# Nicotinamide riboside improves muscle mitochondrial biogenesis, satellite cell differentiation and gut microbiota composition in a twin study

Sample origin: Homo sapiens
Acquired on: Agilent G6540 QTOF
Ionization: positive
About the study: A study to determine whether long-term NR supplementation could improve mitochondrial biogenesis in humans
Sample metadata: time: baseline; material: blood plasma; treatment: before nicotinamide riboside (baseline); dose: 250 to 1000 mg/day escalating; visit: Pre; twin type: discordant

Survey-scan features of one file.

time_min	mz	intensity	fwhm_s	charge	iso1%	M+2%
5.73	785.533	6.5e2	4	-	-	-
5.73	438.129	5.5e2	5	-	-	-
5.73	146.080	5.5e2	12	-	-	-
5.74	336.311	4.9e2	6	-	-	-
5.74	626.354	4.8e2	2	-	-	-
5.75	124.086	2.0e3	14	-	-	-
5.75	227.175	7.1e2	15	-	-	-
5.75	189.088	4.8e2	3	-	-	-
5.75	145.077	4.0e2	6	-	-	-
5.76	151.096	2.3e3	45	-	-	-
5.76	148.096	6.3e2	5	-	-	-
5.76	173.078	5.6e2	6	-	-	-
5.76	181.133	4.7e2	9	-	-	-
5.76	708.509	3.8e2	5	-	-	-
5.77	392.289	5.5e2	6	-	-	-
5.77	383.401	5.5e2	4	-	-	-
5.78	136.048	2.3e3	3	-	-	-
5.78	157.170	1.7e3	26	-	-	-
5.78	249.156	1.4e3	3	-	-	-
5.78	112.087	1.0e3	4	-	-	-
5.78	794.525	5.9e2	3	1	56	-
5.78	145.098	5.7e2	4	-	-	-
5.78	513.421	4.7e2	9	-	-	-
5.78	409.370	4.6e2	16	-	-	-
5.79	114.066	1.5e3	4	-	-	-
5.79	168.123	1.1e3	15	-	-	-
5.79	176.040	1.1e3	3	-	-	-
5.79	170.033	7.3e2	3	-	-	-
5.79	227.171	5.9e2	6	-	-	-
5.81	556.444	8.7e2	12	-	-	-
5.81	213.196	4.1e2	6	-	-	-
5.82	571.462	6.4e2	29	-	-	-
5.82	391.339	5.0e2	20	-	-	-
5.82	149.023	4.1e2	21	-	-	-
5.83	276.195	7.2e2	8	-	-	-
5.83	259.093	6.4e2	4	-	-	-
5.83	784.525	3.9e2	25	-	-	-
5.84	180.087	1.3e3	11	-	-	-
5.84	406.104	7.5e2	4	-	-	-
5.84	203.103	7.1e2	5	-	-	-
5.84	157.134	4.5e2	16	-	-	-
5.85	161.093	2.1e3	2	-	-	-
5.85	56.049	1.1e3	2	-	-	-
5.85	114.055	9.7e2	4	-	-	-
5.85	427.391	9.3e2	2	-	-	-
5.85	162.077	8.8e2	4	-	-	-
5.85	138.058	7.1e2	4	-	-	-
5.85	752.502	6.3e2	4	-	-	-
5.85	311.313	6.1e2	17	-	-	-
5.85	125.985	5.4e2	7	-	-	-
5.85	156.114	5.0e2	7	-	-	-
5.85	336.323	4.6e2	5	-	-	-
5.86	110.028	9.9e2	4	-	-	-
5.86	600.470	8.0e2	37	-	-	-
5.86	439.382	7.4e2	15	-	-	-
5.86	251.184	5.3e2	9	-	-	-
5.86	272.233	4.9e2	15	-	-	-
5.86	538.536	4.3e2	6	-	-	-
5.86	259.201	4.2e2	5	-	-	-
5.86	178.108	4.1e2	9	-	-	-
5.87	266.225	7.6e2	3	-	-	-
5.87	428.088	4.9e2	6	-	-	-
5.88	162.115	9.8e2	12	-	-	-
5.88	208.134	6.3e2	19	-	-	-
5.88	565.566	4.9e2	17	-	-	-
5.88	170.128	4.7e2	4	-	-	-
5.89	408.369	1.2e3	43	-	-	-
5.89	364.341	1.1e3	34	-	-	-
5.89	242.222	8.0e2	3	-	-	-
5.89	243.287	6.7e2	18	-	-	-
5.89	707.492	5.5e2	31	-	-	-
5.89	256.173	4.7e2	9	-	-	-
5.90	198.088	1.7e3	3	-	-	-
5.90	584.474	7.0e2	5	-	-	-
5.90	600.464	6.2e2	9	-	-	-
5.90	333.301	4.8e2	20	-	-	-
5.91	140.043	1.2e3	2	-	-	-
5.91	101.035	8.7e2	2	-	-	-
5.91	188.102	7.6e2	4	-	-	-
5.93	247.093	1.7e3	2	-	-	-
5.93	350.326	1.4e3	27	-	-	-
5.93	483.409	8.0e2	16	-	-	-
5.93	361.020	6.7e2	8	-	-	-
5.93	209.138	5.5e2	12	-	-	-
5.93	708.500	5.0e2	11	-	-	-
5.93	425.366	4.6e2	16	-	-	-
5.94	658.510	7.8e2	16	-	-	-
5.94	237.233	6.2e2	23	-	-	-
5.94	572.235	5.0e2	12	-	-	-
5.94	173.078	4.4e2	5	-	-	-
5.95	148.096	9.9e2	4	-	-	-
5.95	339.039	7.6e2	6	-	-	-
5.95	150.113	6.8e2	10	-	-	-
5.96	123.055	4.7e2	12	-	-	-
5.96	453.399	4.5e2	18	-	-	-
5.97	239.148	8.6e2	9	-	-	-
5.98	132.101	1.5e3	9	-	-	-
5.98	284.295	1.3e3	15	-	-	-
5.98	198.160	1.2e3	13	-	-	-
5.98	276.193	5.7e2	2	-	-	-
5.98	416.148	4.5e2	10	-	-	-
5.98	155.118	4.0e2	7	-	-	-
5.99	336.317	6.1e2	4	-	-	-
5.99	141.065	5.4e2	15	-	-	-
5.99	155.082	5.3e2	24	-	-	-
5.99	112.039	4.8e2	4	-	-	-
6.00	164.029	1.8e3	3	-	-	-
6.00	295.209	4.8e2	4	-	-	-
6.00	162.075	4.7e2	5	-	-	-
6.00	90.935	3.9e2	26	-	-	-
6.01	436.113	6.3e2	3	-	-	-
6.01	203.063	6.0e2	12	-	-	-
6.01	173.090	5.7e2	7	-	-	-
6.01	325.199	5.7e2	4	-	-	-
6.01	272.232	5.0e2	9	-	-	-
6.01	541.450	4.8e2	15	-	-	-
6.01	146.081	4.7e2	7	-	-	-
6.01	365.346	3.9e2	10	-	-	-
6.02	189.123	7.1e2	3	-	-	-
6.02	644.494	4.3e2	35	-	-	-
6.03	197.090	2.3e3	2	-	-	-
6.03	162.113	1.0e3	12	-	-	-
6.03	203.113	9.9e2	2	-	-	-
6.04	165.111	6.3e2	15	-	-	-
6.05	199.130	8.6e2	7	-	-	-
6.05	195.185	5.5e2	21	-	-	-
6.05	311.316	5.1e2	5	-	-	-
6.06	184.072	1.6e3	4	-	-	-
6.06	262.130	1.0e3	4	-	-	-
6.06	383.398	8.7e2	18	-	-	-
6.06	147.055	4.0e2	9	-	-	-
6.06	335.095	4.0e2	3	-	-	-
6.07	244.191	9.7e2	22	-	-	-
6.08	424.363	1.4e3	111	-	-	-
6.08	663.454	1.1e3	26	1	62	-
6.08	336.313	5.2e2	4	-	-	-
6.08	659.514	3.9e2	10	-	-	-
6.09	130.159	2.0e3	42	-	-	-
6.09	116.071	6.0e2	4	-	-	-
6.09	312.326	4.7e2	18	-	-	-
6.10	125.985	7.1e2	6	-	-	-
6.10	225.134	6.3e2	10	-	-	-
6.10	229.198	5.0e2	12	-	-	-
6.10	171.077	4.9e2	9	-	-	-
6.10	216.968	4.1e2	13	-	-	-
6.10	176.104	4.0e2	5	-	-	-
6.11	64.016	2.0e3	9	-	-	-
6.11	382.378	1.4e3	9	-	-	-
6.11	537.535	1.1e3	16	-	-	-
6.11	193.142	1.0e3	9	-	-	-
6.11	469.392	6.1e2	9	-	-	-
6.11	378.320	4.9e2	14	-	-	-
6.11	285.297	4.8e2	23	-	-	-
6.11	162.074	4.6e2	7	-	-	-
6.12	188.093	1.3e3	2	-	-	-
6.12	435.321	1.1e3	4	-	-	-
6.12	180.087	1.0e3	5	-	-	-
6.12	251.183	6.3e2	7	-	-	-
6.12	272.236	5.4e2	3	-	-	-
6.13	136.111	8.0e2	12	-	-	-
6.14	123.055	6.5e2	5	-	-	-
6.14	413.267	5.8e2	24	-	-	-
6.14	226.179	5.8e2	12	-	-	-
6.14	679.509	5.0e2	13	-	-	-
6.15	336.320	7.5e2	13	-	-	-
6.15	208.133	6.3e2	3	-	-	-
6.15	156.112	5.3e2	11	-	-	-
6.15	213.196	4.7e2	10	-	-	-
6.16	167.013	5.0e2	16	-	-	-
6.16	289.289	4.0e2	7	-	-	-
6.17	310.311	1.8e3	122	-	-	-
6.17	152.038	9.9e2	3	-	-	-
6.18	436.339	7.6e2	12	-	-	-
6.18	210.160	5.4e2	13	-	-	-
6.19	227.174	8.2e2	6	-	-	-
6.19	122.054	8.1e2	27	-	-	-
6.20	141.066	5.5e2	6	-	-	-
6.20	702.535	4.6e2	43	-	-	-
6.20	295.213	4.4e2	15	-	-	-
6.20	182.962	4.3e2	13	-	-	-
6.21	114.055	6.9e2	7	-	-	-
6.21	384.401	5.2e2	4	-	-	-
6.21	333.298	3.8e2	10	-	-	-
6.22	180.087	7.3e2	7	-	-	-
6.22	428.382	3.9e2	22	-	-	-
6.23	384.348	8.0e2	34	-	-	-
6.23	436.342	7.4e2	10	-	-	-
6.23	229.199	5.3e2	8	-	-	-
6.23	708.504	5.1e2	18	-	-	-
6.23	322.286	5.0e2	34	-	-	-
6.24	272.231	5.4e2	7	-	-	-
6.25	308.294	9.9e2	5	-	-	-
6.25	155.081	6.2e2	4	-	-	-
6.25	615.488	3.9e2	13	-	-	-
6.26	162.076	1.0e3	6	-	-	-
6.26	149.023	5.7e2	4	-	-	-
6.26	409.369	5.3e2	2	-	-	-
6.27	182.985	4.5e2	4	-	-	-
6.27	266.221	4.4e2	4	-	-	-
6.28	132.076	1.5e3	5	-	-	-
6.28	203.062	6.1e2	5	-	-	-
6.28	210.161	4.8e2	8	-	-	-
6.28	162.126	4.1e2	3	-	-	-
6.29	316.319	5.3e2	15	-	-	-
6.30	314.084	7.7e2	2	-	-	-
6.30	810.529	6.3e2	4	-	-	-
6.30	546.027	6.1e2	4	-	-	-
6.30	353.074	4.3e2	4	-	-	-
6.30	153.138	3.9e2	9	-	-	-
6.31	347.065	2.1e3	4	-	-	-
6.31	159.149	1.7e3	2	-	-	-
6.31	184.145	1.6e3	13	-	-	-
6.31	152.031	1.6e3	4	-	-	-
6.31	514.109	1.5e3	3	-	-	-
6.31	510.114	1.4e3	2	1	44	-
6.31	337.110	1.3e3	3	-	-	-
6.31	359.091	1.3e3	5	-	-	-
6.31	331.093	1.3e3	4	-	-	-
6.31	346.057	1.2e3	4	-	-	-
6.31	609.196	9.9e2	4	-	-	-
6.31	499.144	9.6e2	3	-	-	-
6.31	129.066	9.5e2	3	-	-	-
6.31	578.104	7.5e2	2	-	-	-
6.31	102.054	5.7e2	2	-	-	-
6.31	371.049	5.4e2	3	-	-	-
6.31	416.144	5.0e2	14	-	-	-
6.31	463.172	3.9e2	2	-	-	-
6.32	492.126	2.1e3	3	1	35	-
6.32	151.048	1.7e3	3	-	-	-
6.32	488.135	1.5e3	2	1	30	-
6.32	369.047	9.6e2	4	-	-	-
6.32	540.233	9.3e2	4	1	31	-
6.32	196.144	6.3e2	11	-	-	-
6.32	145.076	4.1e2	4	-	-	-
6.33	809.523	9.7e2	4	-	-	-
6.33	208.134	7.8e2	12	-	-	-
6.33	469.391	4.4e2	5	-	-	-
6.33	381.079	4.0e2	4	-	-	-
6.33	210.078	3.8e2	2	-	-	-
6.34	309.986	7.8e2	6	-	-	-
6.35	226.159	8.8e2	43	-	-	-
6.35	658.512	5.8e2	13	-	-	-
6.36	198.160	7.4e2	13	-	-	-
6.36	156.113	7.3e2	4	-	-	-
6.37	64.016	1.2e3	4	-	-	-
6.37	139.122	1.1e3	5	-	-	-
6.37	451.051	7.2e2	3	-	-	-
6.37	171.150	4.3e2	17	-	-	-
6.37	537.049	4.2e2	2	-	-	-
6.38	322.188	7.9e2	3	-	-	-
6.38	237.170	4.1e2	18	-	-	-
6.39	130.159	2.0e3	142	-	-	-
6.39	453.397	4.9e2	18	-	-	-
6.39	170.127	4.6e2	9	-	-	-
6.39	378.327	4.1e2	3	-	-	-
6.40	280.093	1.1e3	3	-	-	-
6.40	193.143	8.0e2	6	-	-	-
6.40	493.081	7.1e2	6	-	-	-
6.40	604.117	6.7e2	3	-	-	-
6.40	389.972	5.9e2	2	-	-	-
6.40	317.055	5.4e2	5	-	-	-
6.40	492.079	4.5e2	6	-	-	-
6.41	336.087	1.1e3	2	-	-	-
6.41	493.088	1.0e3	7	-	-	-
6.41	184.073	9.6e2	3	-	-	-
6.41	1082.996	7.4e2	2	-	-	-
6.41	1429.006	5.1e2	3	-	-	-
6.41	227.155	4.7e2	4	-	-	-
6.41	162.076	4.6e2	9	-	-	-
6.42	824.072	2.1e3	3	-	-	-
6.42	87.055	1.9e3	4	-	-	-
6.42	478.063	1.9e3	4	-	-	-
6.42	1406.019	1.3e3	10	-	-	-
6.42	74.024	9.6e2	2	-	-	-
6.42	116.034	5.9e2	2	-	-	-
6.42	823.069	5.9e2	2	-	-	-
6.42	257.224	5.6e2	5	-	-	-
6.42	370.004	5.1e2	3	-	-	-
6.42	565.567	5.0e2	11	-	-	-
6.42	114.091	4.4e2	7	-	-	-
6.43	1059.009	1.4e3	10	-	-	-
6.43	105.954	1.2e3	44	-	-	-
6.43	786.954	7.7e2	19	-	-	-
6.43	1408.025	6.3e2	8	1	63	-
6.43	146.081	6.3e2	8	-	-	-
6.43	312.324	4.9e2	15	-	-	-
6.43	428.384	4.1e2	9	-	-	-
6.43	1410.004	4.0e2	5	-	-	-
6.44	1436.954	2.3e3	6	1	94	85
6.44	345.022	2.2e3	13	-	-	-
6.44	1382.036	1.1e3	6	-	-	-
6.44	150.076	9.2e2	4	-	-	-
6.44	114.055	9.1e2	10	-	-	-
6.44	1410.999	6.0e2	5	1	53	-
6.44	1404.020	5.6e2	9	-	-	-
6.44	746.945	5.4e2	10	-	-	-
6.44	247.093	5.0e2	5	-	-	-
6.44	1222.020	4.6e2	5	-	-	-
6.44	1064.490	4.6e2	4	2	125	-
6.44	199.137	4.3e2	4	-	-	-
6.44	628.498	4.3e2	48	-	-	-
6.44	639.105	4.3e2	12	-	-	-
6.44	675.674	3.9e2	10	-	-	-
6.45	1405.015	1.0e3	10	-	-	-
6.45	1381.031	6.8e2	5	-	-	-
6.45	336.319	6.6e2	8	-	-	-
6.45	1058.008	5.4e2	10	-	-	-
6.45	702.536	4.8e2	5	-	-	-
6.45	1248.983	4.7e2	5	2	88	-
6.46	1383.032	2.0e3	6	1	131	102
6.46	690.023	1.5e3	8	-	-	-
6.46	1092.955	1.4e3	7	1	36	33
6.46	132.066	1.3e3	4	-	-	-
6.46	1435.953	1.2e3	6	-	-	-
6.46	1035.026	6.6e2	7	-	-	-
6.46	1075.980	6.2e2	8	-	-	-
6.46	1090.949	6.2e2	7	-	-	-
6.46	1049.015	4.2e2	3	-	-	-
6.48	1036.028	2.3e3	7	-	-	-
6.48	1060.010	2.2e3	12	1	106	-
6.48	302.019	8.7e2	15	-	-	-
6.48	787.952	7.3e2	15	-	-	-
6.48	311.313	5.9e2	13	-	-	-
6.48	876.008	5.4e2	5	2	100	-
6.48	235.093	5.4e2	7	-	-	-
6.48	1434.946	5.4e2	5	-	-	-
6.48	730.978	5.2e2	18	-	-	-
6.48	197.127	4.7e2	7	-	-	-
6.48	331.052	4.7e2	6	-	-	-
6.48	689.015	4.1e2	13	-	-	-
6.49	1091.948	1.2e3	7	-	-	-
6.49	344.013	1.0e3	8	-	-	-
6.49	713.000	9.6e2	15	-	-	-
6.49	232.014	6.7e2	6	-	-	-
6.49	730.971	5.3e2	7	-	-	-
6.49	1074.974	5.1e2	5	-	-	-
6.49	1089.956	4.4e2	6	-	-	-
6.49	703.517	3.9e2	9	2	96	-
6.50	1407.020	1.2e3	10	-	-	-
6.50	367.123	6.9e2	3	-	-	-
6.50	311.125	5.8e2	2	-	-	-
6.50	712.003	5.1e2	12	-	-	-
6.50	312.325	5.1e2	11	-	-	-
6.50	125.071	4.3e2	12	-	-	-
6.51	303.027	7.7e2	9	-	-	-
6.51	370.001	6.5e2	21	-	-	-
6.51	276.197	6.0e2	13	-	-	-
6.51	468.088	5.4e2	14	-	-	-
6.51	226.180	5.1e2	6	-	-	-
6.51	1080.985	5.1e2	10	-	-	-
6.51	1428.001	4.8e2	10	-	-	-
6.51	273.041	4.4e2	10	-	-	-
6.52	234.014	5.0e2	5	-	-	-
6.52	1404.004	4.8e2	4	-	-	-
6.53	487.948	1.1e3	22	-	-	-
6.53	716.009	9.9e2	15	-	-	-
6.53	527.433	7.5e2	53	-	-	-
6.53	571.460	5.9e2	18	-	-	-
6.54	116.070	1.2e3	5	-	-	-
6.54	222.113	1.1e3	12	-	-	-
6.54	488.952	6.4e2	9	-	-	-
6.54	340.351	4.4e2	16	-	-	-
6.55	521.105	2.1e3	3	-	-	-
6.55	867.115	1.7e3	3	-	-	-
6.55	494.069	1.3e3	2	-	-	-
6.55	493.064	1.3e3	2	-	-	-
6.55	889.096	7.7e2	2	-	-	-
6.55	866.113	6.4e2	2	-	-	-
6.55	312.362	6.1e2	24	-	-	-
6.55	839.072	5.9e2	2	-	-	-
6.55	115.086	5.6e2	6	-	-	-
6.55	102.055	4.7e2	4	-	-	-
6.55	1426.999	4.2e2	7	-	-	-
6.55	242.220	4.1e2	4	-	-	-
6.55	385.350	4.0e2	4	-	-	-
6.56	113.071	2.3e3	3	-	-	-
6.56	544.095	1.6e3	3	-	-	-
6.56	868.121	1.5e3	3	-	-	-
6.56	198.085	1.2e3	4	-	-	-
6.56	70.065	1.0e3	3	-	-	-
6.56	142.097	6.7e2	21	-	-	-
6.56	566.078	4.9e2	2	-	-	-
6.56	149.023	4.8e2	11	-	-	-
6.56	1429.003	4.6e2	6	-	-	-
6.57	219.099	1.0e3	5	-	-	-
6.58	239.149	6.3e2	12	-	-	-
6.58	146.080	5.3e2	24	-	-	-
6.58	325.205	4.6e2	4	-	-	-
6.58	1081.002	4.2e2	7	-	-	-
6.58	481.980	4.1e2	9	-	-	-
6.58	469.392	4.1e2	9	-	-	-
6.58	367.003	4.0e2	6	-	-	-
6.59	377.326	6.4e2	7	-	-	-
6.59	708.502	4.6e2	7	-	-	-
6.59	195.186	4.4e2	12	-	-	-
6.59	737.992	4.2e2	13	-	-	-
6.59	384.402	4.0e2	9	-	-	-
6.60	390.980	7.7e2	16	-	-	-
6.60	145.985	6.4e2	9	-	-	-
6.60	382.994	5.7e2	14	-	-	-
